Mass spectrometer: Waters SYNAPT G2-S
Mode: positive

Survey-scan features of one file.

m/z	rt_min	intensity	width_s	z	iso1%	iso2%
716.552	14.21	3.9e2	3	-	-	-
601.519	14.21	3.4e2	7	-	-	-
586.591	14.21	3.4e2	2	-	-	-
658.516	14.21	3.3e2	3	-	-	-
277.218	14.21	2.5e2	3	-	-	-
633.509	14.21	2.5e2	1	-	-	-
686.554	14.22	4.4e2	6	-	-	-
494.394	14.22	3.6e2	4	-	-	-
399.250	14.22	3.4e2	3	-	-	-
951.733	14.22	3.4e2	4	-	-	-
924.699	14.22	2.7e2	7	-	-	-
759.420	14.22	2.7e2	1	-	-	-
999.713	14.22	2.4e2	2	-	-	-
474.403	14.22	4.7e2	14	-	-	-
620.598	14.22	4.7e2	15	-	-	-
393.299	14.22	4.6e2	5	-	-	-
955.683	14.22	4.3e2	7	-	-	-
781.667	14.22	3.8e2	2	-	-	-
887.583	14.22	3.2e2	3	-	-	-
940.701	14.22	3.1e2	2	-	-	-
207.101	14.22	2.9e2	2	-	-	-
815.558	14.22	2.7e2	3	-	-	-
903.725	14.22	2.7e2	2	-	-	-
934.725	14.22	2.6e2	2	-	-	-
771.595	14.22	2.4e2	2	-	-	-
719.542	14.22	2.3e2	2	-	-	-
773.594	14.23	5.1e2	6	-	-	-
798.635	14.23	4.7e2	11	-	-	-
885.704	14.23	3.9e2	3	-	-	-
843.612	14.23	3.9e2	4	-	-	-
799.560	14.23	3.8e2	2	-	-	-
804.602	14.23	3.7e2	3	-	-	-
804.563	14.23	3.5e2	2	-	-	-
385.239	14.23	3.2e2	8	-	-	-
760.932	14.23	3.0e2	2	-	-	-
775.427	14.23	3.0e2	7	-	-	-
746.564	14.23	2.4e2	4	-	-	-
907.700	14.23	2.3e2	2	-	-	-
930.721	14.23	4.5e2	4	-	-	-
144.066	14.23	3.7e2	10	-	-	-
523.601	14.23	3.2e2	3	-	-	-
383.221	14.23	2.8e2	3	-	-	-
946.717	14.24	4.1e2	4	-	-	-
311.257	14.24	4.0e2	10	-	-	-
781.674	14.24	3.3e2	6	-	-	-
737.943	14.24	4.8e2	10	-	-	-
887.558	14.24	4.5e2	13	-	-	-
769.909	14.24	4.3e2	4	-	-	-
837.625	14.24	3.4e2	4	-	-	-
939.670	14.24	3.0e2	3	-	-	-
775.571	14.24	3.0e2	10	-	-	-
948.799	14.24	2.9e2	2	-	-	-
848.639	14.24	2.8e2	3	-	-	-
393.311	14.24	2.6e2	2	-	-	-
855.607	14.24	2.6e2	2	-	-	-
363.309	14.25	4.5e2	2	-	-	-
341.095	14.25	4.4e2	3	-	-	-
413.266	14.25	4.3e2	5	-	-	-
491.374	14.25	3.7e2	12	-	-	-
823.636	14.25	3.7e2	3	-	-	-
913.719	14.25	3.7e2	2	-	-	-
956.738	14.25	3.6e2	13	-	-	-
975.714	14.25	3.6e2	3	-	-	-
606.610	14.25	3.6e2	10	-	-	-
631.494	14.25	3.2e2	4	-	-	-
763.936	14.25	2.9e2	4	-	-	-
961.717	14.25	2.8e2	4	-	-	-
869.614	14.25	2.7e2	3	-	-	-
812.626	14.25	2.6e2	5	-	-	-
931.702	14.25	2.6e2	5	-	-	-
377.324	14.25	2.5e2	2	-	-	-
965.701	14.25	2.4e2	5	-	-	-
186.076	14.25	4.9e2	8	-	-	-
925.676	14.25	4.4e2	2	-	-	-
469.331	14.25	4.2e2	1	-	-	-
171.150	14.25	4.2e2	8	-	-	-
605.476	14.25	4.2e2	7	-	-	-
655.568	14.25	3.7e2	3	-	-	-
527.388	14.25	3.7e2	2	-	-	-
884.698	14.25	3.6e2	15	-	-	-
759.408	14.25	3.0e2	3	-	-	-
313.177	14.25	3.0e2	4	-	-	-
505.389	14.25	2.8e2	6	-	-	-
761.421	14.25	2.5e2	2	-	-	-
672.526	14.25	2.5e2	4	-	-	-
329.316	14.25	2.5e2	5	-	-	-
815.612	14.26	3.5e2	2	-	-	-
629.338	14.26	3.4e2	5	-	-	-
991.714	14.26	3.0e2	6	-	-	-
483.366	14.26	2.8e2	3	-	-	-
759.415	14.26	2.6e2	2	-	-	-
744.579	14.26	2.5e2	1	-	-	-
170.130	14.26	4.6e2	2	-	-	-
801.576	14.26	3.3e2	3	-	-	-
789.592	14.26	3.2e2	8	-	-	-
647.346	14.26	3.0e2	11	-	-	-
960.714	14.26	2.7e2	2	-	-	-
805.580	14.26	2.4e2	2	-	-	-
927.704	14.26	5.0e2	2	-	-	-
941.689	14.26	5.0e2	3	1	68	70
